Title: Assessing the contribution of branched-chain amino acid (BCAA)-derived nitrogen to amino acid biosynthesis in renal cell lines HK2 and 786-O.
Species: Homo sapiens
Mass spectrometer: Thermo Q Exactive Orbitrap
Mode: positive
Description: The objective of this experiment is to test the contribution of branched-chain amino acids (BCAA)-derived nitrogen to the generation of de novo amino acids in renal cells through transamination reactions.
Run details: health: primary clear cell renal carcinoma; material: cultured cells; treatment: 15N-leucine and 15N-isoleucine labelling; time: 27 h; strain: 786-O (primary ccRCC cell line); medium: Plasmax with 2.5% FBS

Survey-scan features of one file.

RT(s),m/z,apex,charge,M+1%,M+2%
354,295.176,7.1e5,-,-,-
354,454.133,2.8e5,-,-,-
354,313.175,2.4e5,-,-,-
355,274.212,8.8e5,1,17,-
355,112.099,6.4e5,-,-,-
355,173.092,6.0e5,-,-,-
355,195.105,4.8e5,-,-,-
355,209.201,3.7e5,-,-,-
355,482.404,3.1e5,-,-,-
355,113.034,2.8e5,-,-,-
355,400.243,2.5e5,-,-,-
356,147.076,3.0e6,-,-,-
356,131.081,9.5e5,-,-,-
356,271.137,2.9e5,-,-,-
356,168.065,2.9e5,-,-,-
356,126.151,2.5e5,-,-,-
358,172.043,8.2e5,-,-,-
358,332.005,2.6e5,-,-,-
358,216.066,2.4e5,-,-,-
359,170.092,2.9e6,1,9,-
359,175.107,1.3e6,-,-,-
359,222.170,3.3e5,-,-,-
359,316.284,2.4e5,-,-,-
360,152.037,5.6e5,-,-,-
361,297.165,1.7e6,1,12,-
361,192.030,1.6e6,-,-,-
361,288.224,3.4e5,-,-,-
363,251.185,5.2e5,-,-,-
364,124.087,2.2e6,-,-,-
364,171.051,8.0e5,-,-,-
364,319.147,2.9e5,-,-,-
365,114.128,3.3e5,-,-,-
365,249.144,2.7e5,-,-,-
367,83.060,2.7e6,1,6,-
367,101.071,2.0e6,-,-,-
367,162.123,8.9e5,-,-,-
367,444.068,5.9e5,-,-,-
367,131.118,5.4e5,-,-,-
367,237.144,5.1e5,-,-,-
368,327.121,4.3e5,-,-,-
